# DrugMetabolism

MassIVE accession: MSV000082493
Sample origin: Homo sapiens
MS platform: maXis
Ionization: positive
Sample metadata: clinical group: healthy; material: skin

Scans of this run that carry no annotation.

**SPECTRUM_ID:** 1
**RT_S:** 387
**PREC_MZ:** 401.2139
    101.0906, 10
    147.1175, 6
    149.9845, 7
    151.9782, 7
    152.9776, 14
    163.0754, 23
    171.9794, 12
    183.1341, 8
    189.0313, 7
    199.0016, 12
    200.0765, 6
    207.1360, 6
    217.0889, 7
    252.0427, 7
    257.1809, 6
    262.0692, 6
    279.0938, 7
    293.0285, 8
    299.1513, 9
    316.9908, 13
    331.9838, 8
    337.9923, 7
    352.6805, 100
    353.1841, 13
    353.6829, 30
    354.1793, 28
    367.1280, 6
    378.0022, 14
    379.1501, 7
    383.4075, 8
    387.0027, 10
    389.7185, 21
    391.2197, 9
    399.2582, 14
    399.3110, 60
    399.3691, 7
$$$$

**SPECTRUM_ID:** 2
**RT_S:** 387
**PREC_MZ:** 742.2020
    108.0824, 17
    117.0870, 69
    137.1038, 29
    166.1264, 18
    175.1317, 58
    233.1754, 55
    239.0931, 36
    262.1948, 17
    281.0492, 20
    299.0628, 100
    300.0617, 32
    301.0590, 15
    349.2566, 18
    355.0707, 18
    359.0228, 33
    409.2628, 45
    409.7707, 15
    415.0302, 17
    415.0497, 21
    429.0874, 27
    433.2990, 16
    438.2883, 41
    447.2972, 17
    467.3083, 21
    467.8140, 24
    496.3329, 33
    496.8344, 15
    503.1042, 37
    504.1036, 19
    505.1184, 24
    525.8577, 21
    554.3602, 18
    612.4075, 19
    739.5059, 20
    739.6054, 25
    740.6248, 16
$$$$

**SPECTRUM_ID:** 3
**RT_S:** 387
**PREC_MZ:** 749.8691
    81.0291, 21
    99.0771, 28
    108.0853, 17
    117.0878, 49
    137.1049, 47
    157.1228, 25
    159.1349, 18
    166.1243, 15
    175.1303, 24
    177.1196, 14
    186.1211, 16
    195.1441, 18
    233.1770, 14
    235.1623, 15
    244.1639, 18
    254.1827, 17
    255.1461, 22
    273.1908, 19
    445.2760, 16
    447.2910, 25
    551.3283, 18
    561.3758, 15
    563.3656, 25
    621.4177, 18
    663.4606, 41
    679.4565, 18
    737.4946, 15
    738.4895, 17
    744.8410, 14
    745.5131, 20
    745.8445, 100
    745.8964, 17
    746.1783, 65
    746.5098, 57
    746.5800, 15
    747.5561, 18
$$$$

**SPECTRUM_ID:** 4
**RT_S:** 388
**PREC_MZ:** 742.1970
    87.0390, 19
    99.0763, 30
    108.0824, 32
    117.0878, 57
    137.1048, 25
    149.0440, 19
    157.1157, 23
    167.0520, 19
    175.1342, 44
    176.1360, 17
    225.0394, 18
    233.1738, 83
    248.1656, 20
    281.0528, 27
    291.2173, 30
    299.0605, 100
    331.7359, 17
    355.0694, 18
    359.0291, 40
    380.2438, 19
    409.2725, 28
    415.0345, 22
    429.0915, 63
    430.0806, 17
    438.2867, 30
    438.7923, 34
    467.3015, 23
    467.8134, 30
    468.3203, 21
    503.1051, 36
    525.8566, 22
    526.3506, 28
    737.5033, 20
    739.5475, 17
    739.5888, 24
    740.6086, 19
$$$$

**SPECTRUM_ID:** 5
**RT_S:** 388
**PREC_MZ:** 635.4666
    101.0901, 23
    115.1099, 25
    133.0847, 26
    137.0546, 25
    171.1372, 26
    173.1678, 28
    175.1168, 29
    177.1149, 25
    200.1160, 24
    211.0786, 24
    211.1051, 26
    217.0982, 34
    221.1369, 23
    241.1955, 26
    282.2657, 28
    283.2653, 32
    284.2741, 34
    284.3011, 38
    285.0643, 28
    293.1335, 27
    349.1910, 32
    365.1329, 25
    415.3286, 27
    437.2876, 24
    464.9892, 31
    470.1888, 25
    484.4650, 24
    487.3276, 24
    495.4420, 24
    617.5231, 31
    618.4723, 31
    632.4234, 26
    632.4599, 34
    633.4451, 77
    633.5387, 39
    635.4683, 100
$$$$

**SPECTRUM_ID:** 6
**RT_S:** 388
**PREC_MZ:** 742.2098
    99.0776, 21
    101.0920, 32
    108.0831, 52
    115.0727, 31
    117.0877, 100
    137.1037, 46
    157.1217, 23
    159.1364, 24
    166.1270, 52
    175.1325, 87
    195.1474, 21
    215.1468, 19
    233.1756, 65
    244.1652, 29
    262.2549, 20
    267.1765, 32
    291.2207, 32
    299.0573, 34
    305.8742, 21
    409.2698, 24
    429.0848, 28
    438.2897, 18
    438.7966, 18
    467.3060, 31
    467.8140, 24
    496.3256, 27
    503.0936, 22
    554.8724, 21
    562.5212, 23
    679.4624, 18
    724.5718, 33
    725.5766, 19
    737.4959, 18
    738.5092, 25
    739.6050, 37
    740.6059, 23
$$$$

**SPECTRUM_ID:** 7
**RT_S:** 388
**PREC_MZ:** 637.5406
    108.0851, 6
    127.0763, 4
    139.1096, 3
    159.1313, 4
    159.1507, 5
    172.9779, 3
    178.1209, 5
    184.1176, 4
    206.1360, 5
    216.1397, 4
    236.1626, 4
    249.1490, 4
    250.2257, 4
    255.1183, 4
    273.1908, 4
    279.2315, 3
    289.2427, 3
    309.1778, 3
    310.2255, 4
    314.0553, 4
    325.2174, 5
    326.1945, 4
    334.2347, 4
    337.1044, 6
    390.8478, 4
    423.3720, 4
    424.3674, 3
    433.1897, 4
    463.3298, 4
    600.5340, 4
    617.4573, 5
    617.4990, 5
    633.5247, 5
    634.5451, 5
    635.4932, 5
    637.5410, 100
$$$$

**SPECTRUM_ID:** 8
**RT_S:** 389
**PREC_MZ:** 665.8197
    99.0775, 3
    101.0919, 3
    108.0817, 8
    115.0712, 6
    117.0870, 11
    135.1020, 3
    137.1030, 10
    175.1308, 11
    175.1618, 3
    233.1735, 7
    262.1962, 4
    281.1508, 3
    311.2915, 3
    327.0769, 9
    349.2697, 5
    365.1383, 4
    383.1425, 9
    384.1446, 3
    391.3104, 3
    407.3639, 3
    439.2015, 20
    440.1958, 4
    441.2094, 3
    495.2680, 57
    496.2668, 24
    497.2697, 7
    551.3292, 61
    552.3361, 44
    553.3330, 3
    607.3029, 4
    607.3934, 82
    608.3951, 37
    609.3983, 7
    663.4560, 100
    663.5476, 12
    663.5997, 3
$$$$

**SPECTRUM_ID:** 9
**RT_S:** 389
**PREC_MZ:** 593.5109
    111.1116, 4
    113.0549, 8
    131.0691, 4
    157.1191, 6
    173.0739, 7
    185.1478, 4
    201.0956, 4
    213.1645, 4
    218.1539, 6
    218.1763, 5
    227.1937, 4
    235.1596, 5
    238.1488, 5
    260.1954, 4
    283.2586, 4
    295.2251, 4
    309.2796, 7
    310.3193, 7
    311.2180, 4
    311.3339, 4
    327.2612, 4
    367.3237, 4
    369.1931, 4
    393.3580, 4
    405.3334, 4
    411.3630, 16
    412.3676, 6
    433.2976, 5
    473.2871, 4
    501.4120, 4
    573.3643, 4
    576.4669, 4
    591.4142, 4
    591.4579, 13
    591.9266, 4
    593.5079, 100
$$$$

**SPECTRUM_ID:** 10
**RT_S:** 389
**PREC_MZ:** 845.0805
    81.0271, 15
    83.0847, 9
    99.0759, 15
    171.1091, 9
    183.1378, 12
    206.1440, 9
    291.2201, 11
    319.0928, 11
    324.2216, 12
    365.1476, 10
    382.7464, 9
    395.2516, 11
    415.2443, 12
    425.3079, 26
    487.8141, 9
    537.4103, 9
    550.4873, 11
    589.8956, 9
    594.3838, 11
    601.4872, 9
    649.4011, 9
    668.4285, 9
    682.6298, 22
    761.5139, 12
    764.4980, 12
    841.0088, 9
    841.5764, 23
    841.6407, 19
    841.7329, 17
    841.9228, 19
    842.2388, 22
    842.5461, 14
    842.5992, 23
    843.1121, 19
    843.5665, 54
    845.0806, 100
$$$$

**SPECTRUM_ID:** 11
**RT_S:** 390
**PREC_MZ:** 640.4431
    97.0604, 4
    99.1109, 5
    101.0838, 4
    103.0714, 5
    115.1092, 5
    119.0835, 5
    125.1290, 5
    137.1001, 7
    161.1332, 4
    193.1228, 4
    215.1506, 5
    217.1081, 7
    217.1867, 5
    223.1364, 4
    227.1639, 5
    235.1802, 4
    262.1971, 6
    269.2726, 5
    274.1648, 4
    310.2820, 5
    325.1966, 12
    337.0927, 11
    353.3382, 4
    359.2348, 6
    365.1185, 5
    371.0731, 5
    407.3019, 5
    489.3026, 4
    575.0001, 6
    620.5923, 5
    637.4741, 8
    637.5352, 100
    637.9651, 4
    638.4628, 7
    638.5393, 63
    640.4471, 27
$$$$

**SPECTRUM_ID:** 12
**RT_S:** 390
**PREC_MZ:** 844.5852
    117.0911, 4
    133.0844, 3
    157.1026, 4
    171.1369, 4
    186.1213, 3
    266.1568, 4
    281.2217, 4
    305.7593, 3
    311.7214, 5
    352.1394, 3
    429.1586, 3
    465.3501, 4
    621.9028, 5
    641.5220, 4
    679.4596, 5
    760.1658, 3
    790.8331, 4
    795.5617, 4
    796.5845, 4
    808.6349, 3
    833.5604, 4
    835.6549, 3
    840.6112, 4
    840.6765, 5
    841.1095, 4
    841.1771, 5
    841.3502, 4
    841.5807, 12
    841.6773, 14
    842.0958, 9
    842.2515, 3
    842.5728, 20
    842.6320, 5
    842.6956, 7
    842.9369, 5
    844.5860, 100
$$$$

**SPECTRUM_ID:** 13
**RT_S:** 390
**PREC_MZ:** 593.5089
    81.0258, 2
    97.0677, 4
    99.0858, 5
    111.0810, 3
    137.1338, 4
    141.0283, 2
    181.1155, 3
    206.1293, 4
    217.1123, 2
    218.1183, 2
    225.1526, 3
    225.1707, 2
    233.1835, 2
    239.2375, 2
    279.1305, 3
    308.2213, 2
    309.2832, 2
    311.1984, 3
    313.2403, 2
    325.2133, 2
    328.3580, 2
    393.3566, 2
    396.1664, 2
    411.3681, 3
    412.3733, 2
    427.2432, 2
    433.2999, 5
    446.4500, 4
    491.6826, 2
    535.0671, 2
    572.4822, 2
    575.4327, 2
    575.4890, 2
    591.2104, 2
    591.4584, 4
    593.5122, 100
$$$$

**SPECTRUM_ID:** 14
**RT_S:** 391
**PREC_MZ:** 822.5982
    87.0374, 13
    99.0733, 16
    101.0934, 18
    108.0850, 35
    115.0759, 31
    117.0861, 56
    137.1032, 35
    145.1019, 15
    157.1184, 32
    166.1261, 47
    175.1313, 100
    195.1419, 14
    204.1299, 10
    204.1532, 54
    215.1665, 14
    217.1760, 12
    233.1758, 77
    243.1933, 9
    250.0919, 10
    251.1724, 12
    253.1987, 9
    262.1937, 24
    291.2152, 60
    302.2094, 17
    311.3000, 20
    320.2452, 22
    337.1180, 14
    349.2594, 11
    349.7544, 10
    407.3063, 9
    412.9933, 11
    483.3645, 10
    599.4380, 16
    657.4832, 11
    744.8458, 20
    820.5645, 24
$$$$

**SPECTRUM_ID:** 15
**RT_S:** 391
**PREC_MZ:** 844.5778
    87.0358, 2
    99.0793, 2
    115.0708, 4
    175.1304, 6
    179.0782, 2
    181.1212, 2
    186.1288, 3
    195.1243, 4
    195.1523, 2
    233.1722, 4
    259.8463, 2
    387.2372, 2
    411.3717, 2
    424.3717, 2
    476.3388, 2
    481.8352, 2
    500.3481, 2
    504.3189, 3
    505.3348, 2
    620.9659, 3
    621.4119, 3
    622.4417, 2
    679.4623, 3
    719.4913, 2
    800.9971, 2
    841.0721, 2
    841.5737, 3
    841.6205, 6
    841.6693, 9
    841.9157, 2
    842.1049, 6
    842.2499, 3
    842.6045, 14
    842.6677, 5
    843.0342, 2
    844.5775, 100
$$$$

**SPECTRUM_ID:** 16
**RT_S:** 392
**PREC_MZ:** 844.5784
    81.9576, 2
    117.0876, 3
    155.1056, 2
    157.1014, 2
    186.1166, 2
    233.1752, 2
    252.1621, 2
    253.8567, 2
    273.1596, 3
    293.1986, 2
    302.2036, 3
    317.8858, 2
    331.2271, 3
    365.1454, 2
    389.2552, 2
    447.2996, 3
    505.3343, 4
    506.3313, 2
    677.4615, 2
    737.4994, 3
    774.1761, 2
    790.1720, 2
    795.5238, 2
    796.5470, 2
    833.5834, 2
    834.0798, 2
    841.0829, 5
    841.6252, 3
    841.6865, 3
    841.9221, 5
    842.1018, 7
    842.5637, 4
    842.6102, 7
    842.6821, 5
    842.7531, 2
    844.5798, 100
$$$$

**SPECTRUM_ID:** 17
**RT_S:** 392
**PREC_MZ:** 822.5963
    99.0777, 31
    101.0936, 17
    108.0819, 54
    115.0723, 28
    117.0892, 95
    137.1044, 52
    157.1210, 29
    159.1365, 15
    166.1238, 16
    175.1314, 78
    176.1364, 22
    195.1474, 17
    204.1552, 45
    215.1608, 10
    224.1765, 18
    231.1631, 12
    233.1740, 100
    234.1756, 19
    262.1943, 49
    271.1985, 9
    291.2187, 32
    309.2272, 14
    320.2392, 29
    320.7403, 9
    347.2474, 9
    349.2588, 16
    367.2665, 22
    378.2850, 9
    425.3095, 10
    483.3560, 21
    496.3245, 9
    533.3251, 9
    816.5678, 9
    818.6027, 9
    819.6031, 11
    820.5729, 11
$$$$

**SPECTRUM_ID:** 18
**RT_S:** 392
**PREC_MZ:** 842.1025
    108.0824, 18
    117.0881, 50
    175.1352, 34
    185.1139, 18
    186.1241, 31
    206.1447, 16
    215.1446, 24
    224.1674, 20
    233.1801, 37
    244.1657, 32
    336.2282, 20
    337.1024, 18
    340.2335, 27
    361.0747, 16
    379.2438, 18
    389.2550, 27
    403.1627, 16
    447.3031, 23
    505.3303, 49
    525.2484, 16
    563.3669, 28
    563.4189, 18
    584.4006, 17
    621.4070, 33
    693.7106, 19
    732.2504, 26
    745.5242, 17
    762.8262, 17
    795.5399, 20
    822.2352, 17
    826.7986, 21
    832.9302, 18
    838.6875, 17
    839.5651, 27
    840.1246, 23
    842.1009, 100
$$$$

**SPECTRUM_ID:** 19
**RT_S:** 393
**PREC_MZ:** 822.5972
    87.0391, 29
    99.0763, 25
    101.0913, 19
    108.0821, 22
    115.0736, 18
    117.0874, 56
    118.0927, 12
    133.0818, 7
    137.1059, 51
    157.1207, 31
    159.1411, 7
    166.1249, 23
    175.1299, 74
    195.1459, 8
    200.1200, 17
    204.1517, 41
    215.1656, 9
    233.1749, 100
    234.1793, 18
    244.1612, 9
    262.1957, 52
    275.2198, 9
    291.2141, 36
    291.7186, 12
    292.2154, 7
    320.2330, 9
    320.7525, 7
    349.2470, 13
    367.2675, 12
    368.2710, 6
    387.2830, 7
    407.3039, 8
    425.3113, 17
    523.3734, 9
    599.4217, 13
    819.6324, 8
$$$$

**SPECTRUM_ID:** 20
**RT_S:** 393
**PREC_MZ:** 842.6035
    117.0870, 24
    166.1298, 10
    186.1232, 22
    215.1446, 49
    233.1738, 20
    273.1939, 24
    277.1005, 10
    313.1982, 11
    331.2256, 12
    365.1335, 21
    447.2905, 23
    505.3268, 16
    506.3287, 16
    621.4232, 17
    664.6464, 10
    711.9154, 10
    737.4623, 13
    738.5165, 10
    777.2998, 10
    794.8505, 10
    795.5262, 14
    799.3609, 11
    833.5900, 13
    839.5735, 10
    839.6102, 19
    839.6607, 19
    840.6418, 38
    841.0913, 14
    842.5994, 100
$$$$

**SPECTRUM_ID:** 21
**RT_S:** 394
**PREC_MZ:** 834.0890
    81.0266, 18
    99.0771, 28
    101.0923, 26
    115.0727, 26
    117.0887, 64
    157.1182, 16
    159.1384, 12
    175.1316, 40
    185.1173, 18
    186.1230, 39
    206.1376, 15
    215.1441, 70
    233.1732, 38
    244.1642, 100
    264.1815, 11
    270.7092, 11
    273.1885, 55
    302.2109, 37
    302.7119, 16
    331.2280, 44
    331.7302, 13
    360.2495, 21
    360.7499, 12
    389.2506, 32
    418.2871, 16
    447.2904, 38
    505.3376, 21
    561.3616, 13
    563.3779, 34
    621.4167, 33
    679.4578, 28
    737.5044, 30
    795.5532, 17
    830.0580, 43
    830.5682, 15
    831.5897, 11
$$$$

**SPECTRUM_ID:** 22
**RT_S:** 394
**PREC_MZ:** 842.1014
    87.0399, 32
    117.0888, 67
    157.1212, 32
    175.1322, 82
    186.1283, 48
    233.1742, 43
    235.1673, 49
    273.1907, 54
    302.2046, 40
    328.7624, 26
    331.2289, 46
    447.2937, 41
    448.3015, 27
    503.3245, 37
    505.2632, 32
    505.3399, 44
    553.4586, 25
    555.4032, 26
    563.3784, 88
    564.3701, 60
    620.3927, 27
    621.4205, 59
    622.4295, 31
    679.4487, 50
    737.4998, 42
    738.5346, 37
    795.5447, 44
    834.1057, 43
    839.6313, 49
    839.6630, 46
    840.5618, 35
    842.1011, 100
$$$$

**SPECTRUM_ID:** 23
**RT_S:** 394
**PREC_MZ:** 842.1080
    101.0923, 7
    117.0850, 14
    157.1178, 17
    175.1328, 17
    176.1337, 9
    186.1226, 22
    213.1194, 6
    233.1685, 6
    244.1652, 17
    273.1836, 11
    302.2157, 10
    303.2149, 7
    309.2200, 8
    313.2100, 7
    389.2534, 8
    407.2997, 6
    429.2782, 7
    447.2919, 19
    505.3391, 19
    563.3754, 15
    615.5121, 7
    677.4510, 8
    679.4501, 8
    681.4592, 7
    737.5076, 12
    833.5806, 10
    834.0856, 12
    838.5884, 7
    839.5599, 11
    839.6464, 15
    839.8635, 8
    840.1082, 13
    840.2641, 7
    840.5598, 9
    842.1041, 100
$$$$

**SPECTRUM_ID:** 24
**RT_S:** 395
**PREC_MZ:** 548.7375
    87.0398, 34
    99.0756, 11
    108.0834, 100
    113.1295, 15
    114.0894, 12
    115.0742, 27
    117.0869, 99
    123.1112, 15
    135.1094, 11
    137.1065, 11
    166.1289, 11
    175.1310, 65
    195.1490, 12
    204.1546, 12
    223.2063, 10
    233.1789, 13
    235.1202, 11
    255.2330, 14
    289.2199, 15
    295.1657, 10
    298.3470, 13
    300.1561, 12
    304.0385, 10
    309.2239, 22
    337.1067, 36
    354.2654, 12
    367.2717, 17
    385.3705, 10
    437.1202, 13
    476.9773, 10
    486.9597, 12
    523.3900, 12
    545.3644, 12
    545.4174, 13
    545.5523, 10
    546.4608, 15
$$$$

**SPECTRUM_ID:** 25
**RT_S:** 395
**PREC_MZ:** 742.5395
    87.0371, 17
    99.0765, 13
    101.0896, 19
    108.0820, 23
    115.0743, 20
    117.0871, 100
    137.1034, 28
    146.1156, 8
    157.1194, 20
    166.1259, 26
    175.1314, 61
    197.1113, 10
    233.1750, 45
    236.1636, 11
    251.1901, 12
    278.2547, 10
    291.2158, 29
    293.2296, 8
    302.2053, 10
    347.2354, 8
    351.7260, 9
    381.3515, 10
    397.3898, 9
    409.2786, 16
    423.2097, 9
    425.3086, 11
    426.3142, 13
    554.3646, 11
    599.4301, 12
    621.4173, 9
    624.4153, 8
    632.3986, 10
    680.4758, 10
    739.6024, 41
    740.5060, 14
    740.6083, 19
$$$$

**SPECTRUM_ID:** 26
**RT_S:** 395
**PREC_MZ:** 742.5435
    81.0294, 10
    99.0771, 15
    101.0924, 14
    108.0817, 52
    115.0714, 47
    117.0889, 100
    137.1036, 23
    157.1222, 21
    166.1280, 25
    175.1000, 12
    175.1316, 67
    176.1358, 10
    195.1480, 18
    204.1532, 14
    224.1693, 9
    233.1719, 76
    234.1792, 9
    235.1560, 10
    261.1320, 9
    262.1927, 15
    282.2168, 8
    291.2160, 38
    302.2008, 9
    364.2450, 10
    367.2687, 10
    438.7895, 19
    465.3449, 9
    483.3570, 10
    583.3876, 9
    612.9099, 17
    737.5016, 13
    738.6167, 8
    739.5797, 22
    739.6092, 29
    740.6166, 12
    740.6640, 9
$$$$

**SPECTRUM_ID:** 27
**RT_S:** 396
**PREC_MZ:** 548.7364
    87.0389, 27
    108.0822, 53
    117.0867, 100
    118.0911, 10
    123.1135, 11
    137.1059, 42
    147.1338, 7
    166.1251, 32
    167.0707, 8
    175.1227, 17
    175.1403, 10
    194.0114, 8
    195.2417, 7
    204.1554, 10
    213.0075, 9
    219.1195, 8
    221.1428, 9
    233.1754, 33
    250.2516, 11
    261.0262, 7
    261.1459, 10
    262.1445, 12
    262.2558, 8
    271.1657, 10
    324.0482, 7
    337.1051, 8
    338.1050, 13
    469.0391, 12
    469.4268, 9
    493.9982, 11
    494.0641, 10
    529.4752, 13
    545.4038, 12
    545.5614, 7
    546.4425, 14
$$$$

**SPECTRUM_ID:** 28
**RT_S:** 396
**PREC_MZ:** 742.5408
    87.0418, 17
    99.0794, 9
    101.0907, 15
    108.0819, 24
    115.0722, 25
    117.0876, 100
    133.0817, 12
    137.1038, 32
    157.1286, 7
    159.1362, 7
    166.1287, 13
    175.1326, 65
    195.1479, 12
    204.1539, 20
    215.1631, 9
    232.1268, 9
    233.1719, 43
    234.1728, 10
    247.8286, 9
    262.2023, 17
    291.2213, 27
    305.8692, 7
    320.2420, 7
    331.2184, 7
    349.2592, 13
    367.2747, 12
    389.2534, 8
    403.2777, 10
    409.7721, 13
    474.8536, 9
    561.3712, 7
    582.8812, 9
    613.4280, 7
    738.5920, 7
    739.5769, 14
    740.5938, 14
$$$$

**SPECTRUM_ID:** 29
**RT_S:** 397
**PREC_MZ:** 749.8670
    83.0824, 12
    87.0406, 28
    99.0781, 34
    101.0915, 35
    108.0832, 66
    115.0752, 12
    117.0884, 70
    137.1040, 41
    157.1047, 23
    159.1362, 15
    166.1265, 24
    175.1338, 54
    185.1108, 14
    186.1242, 19
    195.1492, 16
    233.1776, 100
    253.1891, 18
    253.8456, 19
    273.1856, 25
    279.2038, 15
    283.2636, 13
    291.2152, 16
    309.2289, 14
    331.2320, 20
    337.2357, 12
    407.2932, 20
    447.2869, 12
    505.3329, 24
    514.3701, 12
    561.3525, 14
    621.4122, 20
    679.4487, 16
    745.8465, 15
    746.1784, 32
    746.5041, 14
    747.5596, 16
$$$$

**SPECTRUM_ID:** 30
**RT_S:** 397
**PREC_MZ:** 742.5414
    87.0398, 19
    99.0774, 22
    101.0943, 20
    102.0955, 8
    108.0836, 42
    115.0725, 22
    117.0871, 90
    118.0940, 8
    133.0846, 8
    137.1045, 23
    157.1248, 9
    158.1253, 8
    166.1258, 16
    175.1301, 100
    195.1514, 12
    204.1538, 25
    217.1783, 8
    224.1659, 15
    233.1737, 46
    235.1560, 11
    244.1644, 11
    262.1932, 15
    273.1873, 11
    290.1560, 8
    291.2183, 44
    292.2195, 10
    313.1969, 16
    380.2503, 15
    411.3770, 11
    427.3644, 11
    483.3536, 12
    496.8359, 10
    532.3932, 8
    737.4903, 13
    739.5955, 13
    740.5967, 10
$$$$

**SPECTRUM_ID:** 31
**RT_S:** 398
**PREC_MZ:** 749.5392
    87.0391, 31
    99.0779, 19
    101.0929, 48
    108.0829, 32
    115.0720, 20
    117.0875, 100
    137.1065, 43
    157.1196, 34
    166.1257, 64
    175.1308, 49
    176.1392, 16
    176.7951, 13
    186.1220, 24
    195.1474, 16
    204.1521, 17
    214.1381, 15
    215.1471, 22
    233.1767, 59
    234.1805, 14
    235.1637, 21
    244.1680, 25
    273.1883, 28
    283.2625, 16
    293.2072, 20
    309.2281, 14
    317.8900, 15
    349.2594, 19
    427.7993, 14
    447.2997, 16
    485.3529, 13
    563.3801, 14
    621.4152, 18
    737.4939, 17
    745.5126, 25
    745.8370, 65
    746.1812, 41
$$$$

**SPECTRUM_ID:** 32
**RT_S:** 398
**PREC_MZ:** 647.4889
    89.0572, 4
    101.0998, 4
    117.0918, 5
    131.0668, 4
    137.0547, 4
    137.1388, 5
    143.1048, 4
    157.1237, 4
    175.1354, 7
    210.9880, 4
    217.1062, 4
    223.0750, 5
    223.1290, 6
    249.0571, 4
    265.2541, 7
    277.2526, 5
    297.0548, 5
    308.3101, 4
    316.0934, 5
    337.1047, 100
    338.1086, 12
    351.3581, 4
    362.2794, 5
    374.2871, 5
    529.3413, 4
    536.2867, 4
    538.4819, 4
    567.4623, 4
    587.5110, 4
    612.3593, 4
    619.9136, 5
    627.4554, 5
    633.6300, 4
    644.4816, 10
    645.4088, 8
    647.4832, 11
$$$$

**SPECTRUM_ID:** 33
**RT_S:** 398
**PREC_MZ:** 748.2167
    87.0408, 19
    99.0762, 10
    108.0820, 19
    115.0726, 13
    117.0870, 31
    133.0821, 7
    137.1147, 11
    157.1220, 17
    166.1260, 23
    175.1305, 36
    186.1227, 10
    195.1532, 11
    195.8010, 8
    196.1368, 14
    224.1664, 8
    231.1622, 8
    233.1775, 20
    273.1934, 15
    279.1984, 10
    283.2421, 8
    291.2157, 8
    317.8912, 7
    337.2492, 7
    505.3404, 11
    563.3779, 8
    601.9327, 8
    621.4207, 9
    679.4625, 8
    744.5536, 7
    744.8414, 71
    745.1807, 100
    745.5131, 85
    745.8494, 38
    746.1849, 22
    746.5137, 17
    746.5816, 9
$$$$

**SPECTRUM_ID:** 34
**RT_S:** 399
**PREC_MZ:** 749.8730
    87.0380, 26
    99.0770, 34
    101.0948, 19
    108.0830, 47
    115.0709, 54
    117.0881, 96
    137.1045, 83
    157.1207, 51
    159.1338, 31
    166.1292, 41
    175.1322, 100
    176.1325, 20
    186.1235, 21
    195.1489, 32
    195.8039, 40
    204.1545, 25
    206.1375, 17
    215.1497, 40
    224.1624, 20
    233.1753, 70
    244.1667, 30
    264.1748, 17
    273.1912, 30
    293.2049, 22
    302.2110, 17
    389.2506, 32
    447.2924, 21
    503.3168, 24
    505.3365, 27
    563.3802, 23
    621.4189, 22
    677.4390, 17
    679.4635, 25
    737.4989, 21
    746.1844, 25
    747.5811, 18
$$$$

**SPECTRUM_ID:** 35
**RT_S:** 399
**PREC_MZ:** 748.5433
    87.0394, 25
    99.0746, 19
    101.0902, 13
    108.0832, 40
    115.0730, 12
    117.0897, 43
    118.0906, 9
    137.1064, 16
    157.1206, 15
    166.1271, 36
    175.1324, 34
    195.1469, 37
    215.1480, 9
    233.1724, 32
    235.1629, 12
    244.1599, 8
    253.1857, 8
    273.1859, 26
    279.1952, 12
    293.2032, 8
    446.2887, 8
    447.2925, 20
    487.3307, 8
    505.3350, 18
    564.3801, 10
    621.4157, 20
    737.4958, 10
    744.8384, 47
    745.0687, 8
    745.1777, 100
    745.5060, 60
    745.5688, 8
    745.8562, 34
    746.0452, 12
    746.1799, 14
    746.5249, 11
$$$$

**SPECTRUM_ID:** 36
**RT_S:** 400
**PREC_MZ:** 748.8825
    81.0269, 12
    87.0402, 21
    99.0757, 23
    101.0906, 11
    108.0826, 48
    115.0699, 29
    117.0878, 83
    157.1025, 18
    157.1244, 20
    158.1241, 14
    166.1274, 45
    175.1323, 59
    186.1204, 25
    195.1499, 41
    206.1420, 11
    214.1354, 11
    215.1496, 21
    233.1761, 26
    244.1644, 23
    251.1895, 17
    273.1877, 17
    279.2007, 12
    349.2634, 14
    389.2534, 19
    407.3044, 16
    447.3009, 28
    506.3304, 11
    563.3713, 16
    621.4236, 15
    679.4644, 21
    737.5072, 14
    744.8471, 12
    745.1740, 87
    745.5104, 100
    745.8403, 71
    746.1924, 21
$$$$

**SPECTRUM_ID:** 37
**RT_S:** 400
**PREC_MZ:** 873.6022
    130.0984, 7
    139.0747, 6
    169.1958, 7
    200.1172, 7
    223.1327, 7
    258.1581, 9
    272.3315, 7
    275.2764, 7
    291.2104, 7
    297.1854, 7
    309.2761, 12
    337.0941, 7
    429.3302, 6
    447.3268, 8
    467.3128, 7
    473.1519, 6
    495.2968, 7
    531.4078, 7
    554.8616, 8
    594.4520, 7
    609.9286, 7
    677.4355, 11
    699.9868, 6
    763.4953, 7
    777.7563, 6
    822.2244, 9
    822.5734, 6
    828.8153, 7
    863.1193, 8
    869.6648, 11
    870.6405, 9
    870.6965, 6
    871.1281, 7
    871.6519, 13
    872.0850, 8
    873.6014, 100
$$$$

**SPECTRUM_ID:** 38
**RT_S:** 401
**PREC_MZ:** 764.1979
    87.0409, 9
    99.0747, 12
    108.0840, 13
    115.0704, 7
    117.0885, 27
    157.1204, 8
    175.1345, 38
    177.1090, 8
    190.9872, 6
    233.1749, 15
    233.2091, 6
    247.8360, 5
    251.8167, 9
    283.2652, 18
    291.2170, 10
    302.1848, 6
    307.2949, 7
    322.2238, 6
    342.2191, 10
    391.3255, 6
    425.3049, 6
    438.8150, 5
    441.3066, 6
    467.3046, 8
    583.8961, 8
    679.4651, 8
    737.5035, 12
    758.4916, 7
    761.8657, 7
    762.5275, 8
    764.1865, 100
$$$$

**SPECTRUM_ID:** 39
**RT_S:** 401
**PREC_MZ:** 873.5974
    101.0989, 6
    117.0847, 7
    155.1049, 5
    159.1407, 6
    175.1274, 7
    177.1124, 6
    178.1382, 7
    179.2278, 6
    215.1621, 6
    235.1565, 5
    267.1235, 7
    271.1248, 5
    273.1860, 5
    281.2149, 5
    309.2752, 6
    335.0022, 5
    343.2599, 7
    383.9274, 5
    438.2804, 8
    469.2585, 5
    583.9241, 5
    611.1071, 7
    679.5338, 5
    728.4614, 5
    737.4973, 6
    766.3572, 6
    795.5480, 5
    819.7028, 5
    846.5241, 5
    869.7156, 5
    870.2921, 5
    870.6245, 6
    871.0646, 7
    871.1226, 9
    871.6218, 15
    873.6000, 100
$$$$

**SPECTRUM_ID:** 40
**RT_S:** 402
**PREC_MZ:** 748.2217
    99.0750, 25
    108.0825, 53
    115.0735, 32
    117.0892, 54
    118.0882, 12
    137.1046, 53
    157.1214, 13
    166.1277, 24
    175.1330, 60
    186.1268, 28
    195.1479, 37
    195.8034, 20
    215.1421, 31
    224.1696, 19
    233.1750, 52
    234.1752, 12
    244.1630, 17
    273.1866, 18
    291.2128, 22
    292.8778, 14
    311.2930, 14
    313.2021, 15
    337.2365, 24
    389.2527, 15
    447.3001, 15
    503.3178, 15
    505.3377, 20
    563.3770, 19
    621.4121, 19
    679.4636, 13
    737.5091, 13
    744.8458, 78
    745.1810, 100
    745.5083, 82
    745.8406, 35
    746.1788, 13
$$$$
